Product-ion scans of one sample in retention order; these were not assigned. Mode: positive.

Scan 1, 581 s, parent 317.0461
- productMz = 303.0432 | y = 18.7
- productMz = 302.0424 | y = 100.0
- productMz = 288.0615 | y = 7.3
- productMz = 287.0679 | y = 6.6
- productMz = 286.0440 | y = 7.3
- productMz = 285.0444 | y = 22.8
- productMz = 274.0423 | y = 19.5
- productMz = 273.0474 | y = 7.3
- productMz = 257.0424 | y = 11.0
- productMz = 256.0381 | y = 5.9
- productMz = 246.0503 | y = 9.4
- productMz = 229.0488 | y = 10.1
- productMz = 190.0630 | y = 6.7
- productMz = 183.1562 | y = 6.0
- productMz = 165.0139 | y = 7.7
- productMz = 153.0183 | y = 26.4
- productMz = 151.1124 | y = 6.1
- productMz = 151.0329 | y = 7.1
- productMz = 143.0837 | y = 6.8
- productMz = 142.0765 | y = 6.0
- productMz = 139.0488 | y = 6.3
- productMz = 132.0871 | y = 9.1
- productMz = 131.0846 | y = 53.8
- productMz = 130.0769 | y = 6.0
- productMz = 123.1153 | y = 10.7
- productMz = 95.0838 | y = 12.4
- productMz = 91.0619 | y = 6.6
- productMz = 81.0697 | y = 6.9

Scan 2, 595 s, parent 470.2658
- productMz = 357.1980 | y = 8.0
- productMz = 316.2541 | y = 6.5
- productMz = 316.1989 | y = 5.2
- productMz = 315.1952 | y = 42.3
- productMz = 303.1994 | y = 11.0
- productMz = 298.1892 | y = 25.1
- productMz = 297.1845 | y = 100.0
- productMz = 287.2358 | y = 7.6
- productMz = 285.1873 | y = 24.3
- productMz = 280.1876 | y = 5.1
- productMz = 279.1773 | y = 8.1
- productMz = 269.1894 | y = 21.7
- productMz = 252.1808 | y = 6.2
- productMz = 251.1905 | y = 6.0
- productMz = 201.1241 | y = 4.9
- productMz = 199.1141 | y = 7.0
- productMz = 195.1124 | y = 5.9
- productMz = 173.0951 | y = 6.8
- productMz = 169.1178 | y = 8.3
- productMz = 163.0782 | y = 9.1
- productMz = 155.0808 | y = 6.0
- productMz = 151.1107 | y = 9.4
- productMz = 148.0865 | y = 5.8
- productMz = 147.0798 | y = 23.5
- productMz = 129.0703 | y = 8.3
- productMz = 117.0701 | y = 6.0
- productMz = 95.0870 | y = 8.1
- productMz = 91.0553 | y = 5.4

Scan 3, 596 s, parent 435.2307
- productMz = 315.1909 | y = 20.8
- productMz = 298.1871 | y = 16.3
- productMz = 297.1851 | y = 33.4
- productMz = 288.2203 | y = 8.6
- productMz = 285.1885 | y = 8.9
- productMz = 279.1688 | y = 14.4
- productMz = 272.1703 | y = 7.0
- productMz = 271.1682 | y = 17.5
- productMz = 270.1964 | y = 7.0
- productMz = 269.1911 | y = 12.6
- productMz = 251.1774 | y = 11.3
- productMz = 223.1429 | y = 11.1
- productMz = 195.1163 | y = 26.0
- productMz = 183.1166 | y = 15.5
- productMz = 169.1009 | y = 10.3
- productMz = 167.0978 | y = 8.6
- productMz = 159.0800 | y = 6.9
- productMz = 157.0972 | y = 10.8
- productMz = 155.0813 | y = 7.4
- productMz = 151.1128 | y = 10.9
- productMz = 147.0803 | y = 100.0
- productMz = 145.1026 | y = 7.6
- productMz = 131.0856 | y = 6.8
- productMz = 129.0695 | y = 71.8
- productMz = 119.0845 | y = 14.8
- productMz = 117.0766 | y = 20.2
- productMz = 115.0779 | y = 7.9
- productMz = 95.0850 | y = 24.3

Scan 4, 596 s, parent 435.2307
- productMz = 316.1999 | y = 7.7
- productMz = 315.1922 | y = 36.5
- productMz = 298.1867 | y = 17.4
- productMz = 297.1858 | y = 41.2
- productMz = 287.2028 | y = 9.7
- productMz = 285.1826 | y = 12.2
- productMz = 279.1720 | y = 8.6
- productMz = 271.1726 | y = 13.8
- productMz = 251.1808 | y = 15.2
- productMz = 199.1088 | y = 9.1
- productMz = 195.1174 | y = 17.5
- productMz = 183.1167 | y = 12.0
- productMz = 181.0967 | y = 8.5
- productMz = 173.1014 | y = 8.3
- productMz = 171.1164 | y = 9.5
- productMz = 169.0991 | y = 12.2
- productMz = 155.0861 | y = 9.4
- productMz = 151.1367 | y = 9.0
- productMz = 148.0852 | y = 15.3
- productMz = 147.0804 | y = 100.0
- productMz = 131.0863 | y = 9.4
- productMz = 130.0770 | y = 9.2
- productMz = 129.0693 | y = 56.3
- productMz = 128.0586 | y = 8.0
- productMz = 119.0859 | y = 13.4
- productMz = 117.0700 | y = 17.3
- productMz = 95.0845 | y = 23.6
- productMz = 93.0686 | y = 8.8

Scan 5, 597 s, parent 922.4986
- productMz = 472.3008 | y = 3.8
- productMz = 471.2773 | y = 25.4
- productMz = 470.2752 | y = 100.0
- productMz = 454.2610 | y = 3.2
- productMz = 453.2334 | y = 2.5
- productMz = 440.2616 | y = 3.2
- productMz = 436.2275 | y = 5.4
- productMz = 435.2347 | y = 25.5
- productMz = 418.2204 | y = 2.9
- productMz = 393.2295 | y = 4.9
- productMz = 390.2012 | y = 2.4
- productMz = 389.1866 | y = 2.5
- productMz = 376.2253 | y = 6.0
- productMz = 375.2860 | y = 2.3
- productMz = 375.2138 | y = 13.5
- productMz = 363.2206 | y = 3.4
- productMz = 357.1999 | y = 5.9
- productMz = 334.2073 | y = 3.5
- productMz = 333.2060 | y = 13.4
- productMz = 317.2011 | y = 2.8
- productMz = 316.1953 | y = 13.6
- productMz = 315.1930 | y = 51.4
- productMz = 303.1990 | y = 5.5
- productMz = 298.1911 | y = 3.4
- productMz = 297.2279 | y = 4.0
- productMz = 297.1865 | y = 10.9
- productMz = 169.1497 | y = 2.3
- productMz = 169.1198 | y = 3.7

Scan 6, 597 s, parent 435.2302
- productMz = 315.1939 | y = 27.6
- productMz = 298.1888 | y = 11.3
- productMz = 297.1852 | y = 26.5
- productMz = 287.2031 | y = 9.0
- productMz = 285.1860 | y = 10.4
- productMz = 279.1727 | y = 11.0
- productMz = 271.1681 | y = 14.6
- productMz = 269.1895 | y = 8.6
- productMz = 241.1565 | y = 5.8
- productMz = 199.1098 | y = 8.1
- productMz = 197.1285 | y = 6.3
- productMz = 195.1139 | y = 9.4
- productMz = 183.1179 | y = 13.3
- productMz = 171.1132 | y = 6.3
- productMz = 169.1031 | y = 8.0
- productMz = 159.1251 | y = 6.3
- productMz = 151.1111 | y = 13.0
- productMz = 148.0808 | y = 13.0
- productMz = 147.0805 | y = 100.0
- productMz = 145.1003 | y = 6.8
- productMz = 143.0839 | y = 11.7
- productMz = 131.0883 | y = 8.4
- productMz = 129.0692 | y = 47.2
- productMz = 123.1163 | y = 8.7
- productMz = 117.0718 | y = 11.5
- productMz = 109.1032 | y = 10.2
- productMz = 95.0898 | y = 6.2
- productMz = 69.0696 | y = 6.6

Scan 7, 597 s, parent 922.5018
- productMz = 472.2728 | y = 10.7
- productMz = 471.2776 | y = 28.6
- productMz = 470.2762 | y = 100.0
- productMz = 453.2552 | y = 2.9
- productMz = 451.2205 | y = 3.1
- productMz = 441.2565 | y = 2.7
- productMz = 437.2448 | y = 2.3
- productMz = 436.2410 | y = 11.2
- productMz = 435.2367 | y = 26.2
- productMz = 423.2389 | y = 5.4
- productMz = 417.2119 | y = 4.3
- productMz = 405.2143 | y = 2.5
- productMz = 398.0262 | y = 2.4
- productMz = 393.2281 | y = 7.6
- productMz = 376.2189 | y = 3.0
- productMz = 375.2160 | y = 9.7
- productMz = 357.2021 | y = 8.7
- productMz = 334.2613 | y = 3.4
- productMz = 334.2021 | y = 3.9
- productMz = 333.2028 | y = 16.9
- productMz = 316.1957 | y = 17.0
- productMz = 315.1968 | y = 57.9
- productMz = 303.1963 | y = 2.7
- productMz = 298.1850 | y = 7.0
- productMz = 297.1843 | y = 14.4
- productMz = 269.1867 | y = 4.8
- productMz = 169.1189 | y = 4.9
- productMz = 139.8204 | y = 7.8

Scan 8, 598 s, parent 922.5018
- productMz = 472.2734 | y = 4.7
- productMz = 471.2774 | y = 19.2
- productMz = 470.4417 | y = 4.0
- productMz = 470.2730 | y = 100.0
- productMz = 453.2413 | y = 2.6
- productMz = 437.2555 | y = 2.1
- productMz = 436.2399 | y = 7.4
- productMz = 435.2355 | y = 21.6
- productMz = 417.2247 | y = 2.6
- productMz = 393.3687 | y = 2.1
- productMz = 393.2285 | y = 3.1
- productMz = 390.2200 | y = 2.6
- productMz = 376.2129 | y = 2.7
- productMz = 375.2179 | y = 14.8
- productMz = 357.2113 | y = 5.4
- productMz = 334.2125 | y = 3.5
- productMz = 333.2006 | y = 16.6
- productMz = 316.2038 | y = 10.0
- productMz = 315.1955 | y = 48.4
- productMz = 303.1929 | y = 2.2
- productMz = 298.1903 | y = 2.1
- productMz = 297.1847 | y = 14.1
- productMz = 269.2055 | y = 2.2
- productMz = 169.1246 | y = 3.7
- productMz = 147.0801 | y = 2.1

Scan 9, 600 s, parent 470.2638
- productMz = 357.2024 | y = 13.9
- productMz = 316.1960 | y = 18.7
- productMz = 315.1943 | y = 67.2
- productMz = 303.1973 | y = 11.7
- productMz = 298.1883 | y = 20.7
- productMz = 297.1860 | y = 100.0
- productMz = 289.1730 | y = 7.6
- productMz = 287.2004 | y = 10.7
- productMz = 285.1870 | y = 28.4
- productMz = 279.1757 | y = 15.6
- productMz = 269.1902 | y = 24.4
- productMz = 251.1782 | y = 14.8
- productMz = 217.1130 | y = 9.6
- productMz = 213.1343 | y = 8.0
- productMz = 209.1356 | y = 6.5
- productMz = 199.1463 | y = 6.4
- productMz = 173.1394 | y = 6.4
- productMz = 171.1190 | y = 6.6
- productMz = 169.1157 | y = 13.3
- productMz = 154.1276 | y = 6.5
- productMz = 151.1138 | y = 14.3
- productMz = 147.0812 | y = 21.0
- productMz = 145.0638 | y = 7.6
- productMz = 131.0876 | y = 7.2
- productMz = 129.0681 | y = 22.6
- productMz = 119.0858 | y = 6.8
- productMz = 95.0856 | y = 10.0
- productMz = 93.0682 | y = 7.9

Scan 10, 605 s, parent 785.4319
- productMz = 395.2180 | y = 4.9
- productMz = 394.2203 | y = 9.7
- productMz = 393.2236 | y = 29.3
- productMz = 345.2050 | y = 5.5
- productMz = 334.2072 | y = 25.6
- productMz = 333.2051 | y = 100.0
- productMz = 332.0810 | y = 11.0
- productMz = 331.1797 | y = 5.3
- productMz = 331.0763 | y = 26.3
- productMz = 316.1968 | y = 12.3
- productMz = 315.1946 | y = 44.0
- productMz = 303.1813 | y = 5.1
- productMz = 297.1851 | y = 15.3
- productMz = 285.1855 | y = 5.4
- productMz = 259.1694 | y = 6.3
- productMz = 157.0968 | y = 6.1
- productMz = 145.0606 | y = 5.0

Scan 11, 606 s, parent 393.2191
- productMz = 316.2034 | y = 19.7
- productMz = 315.1968 | y = 56.0
- productMz = 297.1898 | y = 47.0
- productMz = 287.2023 | y = 33.5
- productMz = 285.1882 | y = 23.5
- productMz = 279.1765 | y = 25.9
- productMz = 269.1877 | y = 33.7
- productMz = 251.1782 | y = 25.6
- productMz = 241.2000 | y = 12.9
- productMz = 185.1249 | y = 12.2
- productMz = 175.1134 | y = 12.2
- productMz = 159.1150 | y = 18.2
- productMz = 159.0789 | y = 12.0
- productMz = 157.1006 | y = 12.8
- productMz = 151.1096 | y = 31.0
- productMz = 147.0793 | y = 100.0
- productMz = 145.1011 | y = 16.6
- productMz = 145.0634 | y = 33.3
- productMz = 133.1021 | y = 11.4
- productMz = 131.0849 | y = 30.1
- productMz = 129.0701 | y = 77.1
- productMz = 123.1189 | y = 14.2
- productMz = 119.0870 | y = 19.3
- productMz = 117.0685 | y = 62.7
- productMz = 109.1015 | y = 13.8
- productMz = 95.0848 | y = 28.3
- productMz = 95.0495 | y = 25.2
- productMz = 81.0696 | y = 11.4

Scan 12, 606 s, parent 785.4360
- productMz = 684.6673 | y = 2.0
- productMz = 394.2306 | y = 5.1
- productMz = 393.2256 | y = 27.9
- productMz = 375.2195 | y = 3.3
- productMz = 345.2043 | y = 6.0
- productMz = 335.2261 | y = 2.6
- productMz = 334.2101 | y = 16.0
- productMz = 333.2047 | y = 100.0
- productMz = 332.0837 | y = 2.9
- productMz = 331.0788 | y = 2.8
- productMz = 317.2074 | y = 2.0
- productMz = 316.2004 | y = 12.4
- productMz = 315.1939 | y = 40.5
- productMz = 303.1967 | y = 2.5
- productMz = 297.1860 | y = 10.9
- productMz = 287.1971 | y = 3.6
- productMz = 279.1767 | y = 2.2
- productMz = 269.1902 | y = 4.9
- productMz = 241.1955 | y = 2.2
- productMz = 169.1221 | y = 2.7
- productMz = 145.0581 | y = 2.1

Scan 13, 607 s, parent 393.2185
- productMz = 315.1952 | y = 57.6
- productMz = 297.1866 | y = 41.9
- productMz = 287.2000 | y = 28.6
- productMz = 285.1802 | y = 28.4
- productMz = 279.1759 | y = 19.6
- productMz = 269.1890 | y = 42.6
- productMz = 267.1743 | y = 16.9
- productMz = 251.1795 | y = 17.0
- productMz = 239.1408 | y = 17.7
- productMz = 195.1124 | y = 15.2
- productMz = 187.1117 | y = 15.2
- productMz = 185.1319 | y = 15.3
- productMz = 173.0959 | y = 14.4
- productMz = 171.1153 | y = 16.2
- productMz = 169.1206 | y = 18.4
- productMz = 157.1011 | y = 15.1
- productMz = 155.0812 | y = 14.6
- productMz = 151.1124 | y = 21.0
- productMz = 147.0799 | y = 100.0
- productMz = 145.0652 | y = 19.9
- productMz = 133.0998 | y = 15.0
- productMz = 131.0854 | y = 46.7
- productMz = 129.0696 | y = 77.5
- productMz = 123.1179 | y = 14.4
- productMz = 119.0850 | y = 22.0
- productMz = 117.0692 | y = 57.2
- productMz = 95.0843 | y = 30.5
- productMz = 95.0478 | y = 31.0

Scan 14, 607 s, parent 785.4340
- productMz = 395.2307 | y = 2.1
- productMz = 394.2291 | y = 8.4
- productMz = 393.2240 | y = 33.3
- productMz = 375.2075 | y = 3.5
- productMz = 345.2026 | y = 5.3
- productMz = 335.2102 | y = 4.0
- productMz = 334.2083 | y = 19.3
- productMz = 333.3719 | y = 2.3
- productMz = 333.2045 | y = 100.0
- productMz = 331.0847 | y = 3.0
- productMz = 317.2798 | y = 2.8
- productMz = 317.2033 | y = 2.5
- productMz = 316.2012 | y = 8.6
- productMz = 315.1957 | y = 37.8
- productMz = 303.1935 | y = 3.6
- productMz = 298.1868 | y = 3.0
- productMz = 297.1857 | y = 11.0
- productMz = 287.2077 | y = 2.8
- productMz = 285.1900 | y = 5.3
- productMz = 269.1860 | y = 4.4
- productMz = 199.1085 | y = 2.5
- productMz = 171.1187 | y = 2.1
- productMz = 169.1195 | y = 2.5
- productMz = 147.0828 | y = 4.4
- productMz = 95.1033 | y = 2.1

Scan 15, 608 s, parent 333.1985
- productMz = 331.0817 | y = 56.0
- productMz = 318.0617 | y = 15.0
- productMz = 317.0608 | y = 92.9
- productMz = 316.0559 | y = 100.0
- productMz = 315.1910 | y = 11.5
- productMz = 315.0670 | y = 6.7
- productMz = 302.0363 | y = 11.8
- productMz = 301.0421 | y = 12.7
- productMz = 297.1847 | y = 6.9
- productMz = 287.2000 | y = 8.5
- productMz = 269.1913 | y = 8.0
- productMz = 185.1246 | y = 11.7
- productMz = 173.1274 | y = 6.6
- productMz = 169.0996 | y = 8.7
- productMz = 148.0861 | y = 7.5
- productMz = 147.0803 | y = 53.8
- productMz = 145.0650 | y = 8.0
- productMz = 143.0877 | y = 6.5
- productMz = 131.0841 | y = 14.4
- productMz = 130.0728 | y = 9.3
- productMz = 129.0698 | y = 82.4
- productMz = 128.0614 | y = 6.5
- productMz = 123.1178 | y = 9.6
- productMz = 119.0857 | y = 9.2
- productMz = 118.0703 | y = 6.8
- productMz = 117.0693 | y = 38.8
- productMz = 95.0867 | y = 10.3
- productMz = 95.0479 | y = 11.9

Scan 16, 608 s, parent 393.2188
- productMz = 316.2069 | y = 14.1
- productMz = 315.1941 | y = 46.1
- productMz = 298.1865 | y = 12.2
- productMz = 297.1859 | y = 51.6
- productMz = 287.1974 | y = 24.0
- productMz = 285.1813 | y = 24.7
- productMz = 279.1740 | y = 16.0
- productMz = 269.1913 | y = 44.1
- productMz = 241.1939 | y = 11.6
- productMz = 239.1426 | y = 15.7
- productMz = 211.1454 | y = 15.5
- productMz = 185.1294 | y = 15.1
- productMz = 171.1129 | y = 12.1
- productMz = 157.1002 | y = 11.8
- productMz = 151.1144 | y = 35.7
- productMz = 148.0844 | y = 10.7
- productMz = 147.0800 | y = 100.0
- productMz = 145.1013 | y = 16.3
- productMz = 145.0641 | y = 20.3
- productMz = 133.1047 | y = 11.8
- productMz = 131.0848 | y = 40.6
- productMz = 129.0687 | y = 88.8
- productMz = 123.1173 | y = 16.4
- productMz = 119.0847 | y = 18.5
- productMz = 117.0695 | y = 52.4
- productMz = 95.0854 | y = 28.5
- productMz = 95.0503 | y = 17.8
- productMz = 81.0690 | y = 10.7

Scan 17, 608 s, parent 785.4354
- productMz = 407.2463 | y = 2.1
- productMz = 395.2406 | y = 3.5
- productMz = 394.2296 | y = 10.4
- productMz = 393.2250 | y = 40.1
- productMz = 376.2245 | y = 2.0
- productMz = 375.2236 | y = 2.3
- productMz = 346.2074 | y = 2.6
- productMz = 345.2087 | y = 3.3
- productMz = 335.2140 | y = 4.1
- productMz = 334.2072 | y = 22.6
- productMz = 333.2061 | y = 100.0
- productMz = 316.1980 | y = 9.1
- productMz = 315.1961 | y = 36.2
- productMz = 304.1962 | y = 2.8
- productMz = 303.1976 | y = 2.5
- productMz = 298.1812 | y = 2.3
- productMz = 297.1846 | y = 11.4
- productMz = 288.2147 | y = 2.2
- productMz = 287.1930 | y = 3.8
- productMz = 285.1826 | y = 5.7
- productMz = 169.1212 | y = 4.8
- productMz = 147.0784 | y = 3.1

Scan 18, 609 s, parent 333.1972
- productMz = 331.0813 | y = 67.5
- productMz = 318.0639 | y = 12.5
- productMz = 317.0584 | y = 80.5
- productMz = 316.0573 | y = 97.0
- productMz = 315.2004 | y = 11.1
- productMz = 302.0314 | y = 10.7
- productMz = 301.0342 | y = 22.8
- productMz = 297.1845 | y = 14.2
- productMz = 287.1977 | y = 14.5
- productMz = 269.1869 | y = 15.7
- productMz = 199.1143 | y = 9.2
- productMz = 195.1149 | y = 10.8
- productMz = 187.1105 | y = 12.5
- productMz = 171.1175 | y = 9.4
- productMz = 169.1033 | y = 10.1
- productMz = 161.1288 | y = 9.9
- productMz = 159.1163 | y = 9.4
- productMz = 157.0995 | y = 19.1
- productMz = 147.0796 | y = 69.0
- productMz = 145.1018 | y = 16.5
- productMz = 145.0629 | y = 10.1
- productMz = 143.0845 | y = 10.2
- productMz = 131.0855 | y = 21.0
- productMz = 129.0694 | y = 100.0
- productMz = 119.0843 | y = 14.6
- productMz = 117.0712 | y = 50.7
- productMz = 95.0853 | y = 30.2
- productMz = 95.0484 | y = 8.6

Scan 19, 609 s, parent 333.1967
- productMz = 331.0803 | y = 37.0
- productMz = 318.0644 | y = 12.8
- productMz = 317.0647 | y = 60.9
- productMz = 316.0548 | y = 57.9
- productMz = 315.2014 | y = 11.6
- productMz = 302.0401 | y = 10.5
- productMz = 301.0301 | y = 10.9
- productMz = 297.1805 | y = 11.8
- productMz = 287.2040 | y = 8.1
- productMz = 213.1355 | y = 8.4
- productMz = 183.1140 | y = 8.9
- productMz = 157.1011 | y = 8.4
- productMz = 155.0823 | y = 9.4
- productMz = 151.1111 | y = 13.0
- productMz = 147.0806 | y = 60.0
- productMz = 133.1024 | y = 8.1
- productMz = 130.0696 | y = 12.5
- productMz = 129.0692 | y = 100.0
- productMz = 123.1144 | y = 11.9
- productMz = 119.0830 | y = 19.7
- productMz = 118.0723 | y = 8.9
- productMz = 117.0693 | y = 43.1
- productMz = 109.0624 | y = 8.4
- productMz = 105.0693 | y = 8.8
- productMz = 95.0869 | y = 16.3
- productMz = 95.0506 | y = 14.1
- productMz = 93.0737 | y = 10.4
- productMz = 81.0694 | y = 14.6

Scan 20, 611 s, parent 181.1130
- productMz = 164.1128 | y = 10.2
- productMz = 163.1105 | y = 36.0
- productMz = 145.1025 | y = 27.5
- productMz = 139.0740 | y = 12.8
- productMz = 136.1178 | y = 12.5
- productMz = 135.1148 | y = 74.0
- productMz = 130.0742 | y = 11.8
- productMz = 123.0832 | y = 9.1
- productMz = 121.1004 | y = 50.0
- productMz = 121.0648 | y = 21.1
- productMz = 119.0865 | y = 20.0
- productMz = 111.0578 | y = 17.7
- productMz = 108.0877 | y = 14.3
- productMz = 107.0861 | y = 85.1
- productMz = 106.0810 | y = 11.5
- productMz = 105.0687 | y = 42.0
- productMz = 97.0673 | y = 12.5
- productMz = 95.0849 | y = 40.5
- productMz = 95.0483 | y = 9.2
- productMz = 93.0701 | y = 100.0
- productMz = 91.0558 | y = 29.9
- productMz = 83.0892 | y = 9.1
- productMz = 81.0698 | y = 27.3
- productMz = 79.0540 | y = 41.8
- productMz = 77.0381 | y = 21.7
- productMz = 69.0728 | y = 10.0
- productMz = 69.0311 | y = 10.0
- productMz = 67.0513 | y = 11.7

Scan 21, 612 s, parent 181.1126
- productMz = 163.1098 | y = 37.8
- productMz = 145.1008 | y = 24.3
- productMz = 139.0745 | y = 17.4
- productMz = 135.1179 | y = 67.6
- productMz = 135.0827 | y = 7.2
- productMz = 125.0622 | y = 7.2
- productMz = 122.1059 | y = 6.6
- productMz = 121.1002 | y = 47.0
- productMz = 121.0657 | y = 19.7
- productMz = 120.0880 | y = 6.9
- productMz = 119.0835 | y = 21.9
- productMz = 111.0414 | y = 8.5
- productMz = 109.1027 | y = 9.0
- productMz = 108.0904 | y = 8.1
- productMz = 107.0852 | y = 100.0
- productMz = 105.0706 | y = 25.7
- productMz = 95.0842 | y = 33.5
- productMz = 95.0504 | y = 8.5
- productMz = 93.0696 | y = 98.2
- productMz = 91.0797 | y = 8.2
- productMz = 91.0544 | y = 39.8
- productMz = 83.0467 | y = 7.2
- productMz = 81.0691 | y = 36.9
- productMz = 80.0580 | y = 6.6
- productMz = 79.0542 | y = 37.0
- productMz = 77.0398 | y = 18.9
- productMz = 69.0689 | y = 16.9
- productMz = 67.0542 | y = 8.5

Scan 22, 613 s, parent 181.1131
- productMz = 163.1144 | y = 19.7
- productMz = 148.0973 | y = 7.0
- productMz = 145.1004 | y = 15.9
- productMz = 139.0742 | y = 16.4
- productMz = 136.1168 | y = 13.3
- productMz = 135.1165 | y = 70.3
- productMz = 133.0690 | y = 5.8
- productMz = 130.0735 | y = 5.8
- productMz = 125.0593 | y = 8.8
- productMz = 122.1000 | y = 6.5
- productMz = 121.1003 | y = 43.2
- productMz = 121.0633 | y = 20.5
- productMz = 120.0956 | y = 6.8
- productMz = 119.0862 | y = 16.8
- productMz = 111.0457 | y = 5.6
- productMz = 109.0997 | y = 11.6
- productMz = 107.0850 | y = 100.0
- productMz = 105.0718 | y = 23.9
- productMz = 97.0637 | y = 9.5
- productMz = 95.0837 | y = 33.2
- productMz = 94.0714 | y = 9.7
- productMz = 93.0695 | y = 84.2
- productMz = 91.0535 | y = 29.3
- productMz = 81.0690 | y = 24.2
- productMz = 79.0534 | y = 52.6
- productMz = 77.0374 | y = 10.5
- productMz = 69.0696 | y = 13.2
- productMz = 67.0530 | y = 15.0

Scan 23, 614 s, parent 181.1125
- productMz = 166.0929 | y = 5.1
- productMz = 163.1116 | y = 21.6
- productMz = 145.1006 | y = 14.9
- productMz = 139.0737 | y = 17.1
- productMz = 136.1178 | y = 9.5
- productMz = 135.1161 | y = 56.3
- productMz = 121.1014 | y = 44.4
- productMz = 121.0624 | y = 18.4
- productMz = 120.0943 | y = 8.6
- productMz = 119.0867 | y = 16.3
- productMz = 111.0439 | y = 5.7
- productMz = 109.1065 | y = 6.4
- productMz = 109.0631 | y = 5.0
- productMz = 108.0889 | y = 8.9
- productMz = 107.0855 | y = 100.0
- productMz = 107.0489 | y = 9.6
- productMz = 105.0694 | y = 32.4
- productMz = 95.0852 | y = 27.1
- productMz = 94.0785 | y = 6.5
- productMz = 93.0703 | y = 77.6
- productMz = 92.0553 | y = 5.5
- productMz = 91.0540 | y = 28.9
- productMz = 83.0495 | y = 5.4
- productMz = 81.0698 | y = 20.3
- productMz = 79.0542 | y = 33.8
- productMz = 77.0382 | y = 10.8
- productMz = 69.0685 | y = 16.1
- productMz = 67.0540 | y = 12.8

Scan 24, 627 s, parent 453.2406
- productMz = 375.2133 | y = 22.8
- productMz = 347.2222 | y = 16.5
- productMz = 334.2102 | y = 14.1
- productMz = 333.2031 | y = 25.9
- productMz = 316.2056 | y = 10.4
- productMz = 315.1952 | y = 78.9
- productMz = 306.2148 | y = 11.2
- productMz = 305.2112 | y = 56.9
- productMz = 297.1817 | y = 53.6
- productMz = 288.2053 | y = 11.0
- productMz = 287.2003 | y = 43.2
- productMz = 285.1902 | y = 12.1
- productMz = 269.1917 | y = 30.4
- productMz = 257.1522 | y = 22.5
- productMz = 251.1817 | y = 9.5
- productMz = 211.1464 | y = 10.6
- productMz = 201.1629 | y = 11.2
- productMz = 169.1202 | y = 26.8
- productMz = 166.0952 | y = 11.3
- productMz = 165.0908 | y = 83.1
- productMz = 151.1119 | y = 35.6
- productMz = 147.0810 | y = 60.1
- productMz = 131.0839 | y = 15.0
- productMz = 123.1175 | y = 21.3
- productMz = 108.0521 | y = 9.7
- productMz = 107.0500 | y = 100.0
- productMz = 81.0663 | y = 10.2
- productMz = 71.0475 | y = 17.9

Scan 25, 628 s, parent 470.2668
- productMz = 435.2517 | y = 8.3
- productMz = 393.2143 | y = 8.1
- productMz = 376.2289 | y = 10.2
- productMz = 375.2157 | y = 57.0
- productMz = 357.2033 | y = 10.4
- productMz = 351.2268 | y = 8.3
- productMz = 347.2280 | y = 25.5
- productMz = 333.2061 | y = 44.9
- productMz = 317.2097 | y = 10.4
- productMz = 316.1996 | y = 13.6
- productMz = 315.1951 | y = 100.0
- productMz = 305.2083 | y = 25.2
- productMz = 298.1906 | y = 10.8
- productMz = 297.1835 | y = 44.6
- productMz = 287.1973 | y = 40.4
- productMz = 279.1770 | y = 11.2
- productMz = 269.1907 | y = 8.1
- productMz = 257.1637 | y = 8.2
- productMz = 189.1268 | y = 8.3
- productMz = 169.1256 | y = 12.4
- productMz = 166.0964 | y = 13.2
- productMz = 165.0910 | y = 77.6
- productMz = 151.1116 | y = 12.5
- productMz = 148.0847 | y = 8.2
- productMz = 147.0816 | y = 56.4
- productMz = 107.0484 | y = 32.1
- productMz = 95.0837 | y = 9.8
- productMz = 71.0495 | y = 15.7

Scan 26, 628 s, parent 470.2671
- productMz = 407.2347 | y = 9.7
- productMz = 376.2176 | y = 7.3
- productMz = 375.2150 | y = 39.0
- productMz = 351.2203 | y = 12.5
- productMz = 347.2129 | y = 19.0
- productMz = 334.2098 | y = 11.4
- productMz = 333.2059 | y = 39.9
- productMz = 316.2042 | y = 16.0
- productMz = 315.1937 | y = 100.0
- productMz = 305.2093 | y = 23.8
- productMz = 298.1888 | y = 8.1
- productMz = 297.1868 | y = 56.1
- productMz = 287.1972 | y = 40.8
- productMz = 273.1836 | y = 9.7
- productMz = 269.1877 | y = 15.0
- productMz = 257.1565 | y = 12.7
- productMz = 255.1702 | y = 10.2
- productMz = 211.1378 | y = 7.7
- productMz = 169.1238 | y = 19.3
- productMz = 166.0954 | y = 9.9
- productMz = 165.0918 | y = 68.1
- productMz = 151.1102 | y = 21.7
- productMz = 147.0809 | y = 47.6
- productMz = 123.1172 | y = 9.5
- productMz = 119.0852 | y = 9.0
- productMz = 107.0496 | y = 44.5
- productMz = 95.0868 | y = 6.9
- productMz = 71.0473 | y = 7.7

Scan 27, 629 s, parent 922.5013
- productMz = 472.2872 | y = 9.1
- productMz = 471.2813 | y = 24.6
- productMz = 470.2779 | y = 46.2
- productMz = 454.2429 | y = 36.5
- productMz = 453.2484 | y = 100.0
- productMz = 435.2350 | y = 4.7

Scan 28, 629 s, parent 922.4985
- productMz = 472.2729 | y = 5.4
- productMz = 471.2745 | y = 23.5
- productMz = 470.3412 | y = 12.8
- productMz = 470.2745 | y = 54.8
- productMz = 455.2508 | y = 3.6
- productMz = 454.2559 | y = 24.8
- productMz = 453.2487 | y = 100.0
- productMz = 435.2390 | y = 4.0
- productMz = 375.2186 | y = 3.5

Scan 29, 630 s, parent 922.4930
- productMz = 473.3445 | y = 3.4
- productMz = 472.2791 | y = 4.9
- productMz = 471.3543 | y = 4.3
- productMz = 471.2803 | y = 17.1
- productMz = 470.2773 | y = 47.3
- productMz = 455.2843 | y = 5.6
- productMz = 454.2604 | y = 16.7
- productMz = 453.2480 | y = 100.0
- productMz = 435.2370 | y = 6.6
- productMz = 375.2280 | y = 4.3
- productMz = 333.1954 | y = 3.5

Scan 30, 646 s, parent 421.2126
- productMz = 319.2314 | y = 8.7
- productMz = 319.1854 | y = 14.8
- productMz = 302.1866 | y = 6.2
- productMz = 301.1784 | y = 24.5
- productMz = 285.1964 | y = 10.1
- productMz = 283.1679 | y = 24.2
- productMz = 273.1890 | y = 12.0
- productMz = 259.1719 | y = 8.4
- productMz = 255.1711 | y = 10.7
- productMz = 223.1456 | y = 7.7
- productMz = 209.0935 | y = 13.9
- productMz = 199.1174 | y = 16.0
- productMz = 186.1025 | y = 10.1
- productMz = 185.1491 | y = 7.5
- productMz = 185.0969 | y = 25.0
- productMz = 169.1171 | y = 8.5
- productMz = 159.0817 | y = 11.3
- productMz = 157.1067 | y = 8.2
- productMz = 151.1093 | y = 18.0
- productMz = 143.0830 | y = 6.8
- productMz = 134.0743 | y = 14.9
- productMz = 133.0647 | y = 100.0
- productMz = 131.0818 | y = 6.5
- productMz = 123.1145 | y = 14.1
- productMz = 109.1018 | y = 10.7
- productMz = 107.0522 | y = 6.8
- productMz = 105.0698 | y = 32.1
- productMz = 95.0851 | y = 32.8

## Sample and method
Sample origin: Eremophila hughesii
Mass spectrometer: micrOTOF-Q II
Preparation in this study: Leaf material extracted (weight normalised), 50% acetonitrile extract, LC-MS/MS on micrOTOF-Q II, used for feature-based molecular networking.
Study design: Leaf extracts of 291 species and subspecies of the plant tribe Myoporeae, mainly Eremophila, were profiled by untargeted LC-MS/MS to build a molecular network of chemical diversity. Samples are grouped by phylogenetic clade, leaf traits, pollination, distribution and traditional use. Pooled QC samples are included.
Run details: phylogenetic clade: h12; setting: eremean; material: leaf extract
Dataset: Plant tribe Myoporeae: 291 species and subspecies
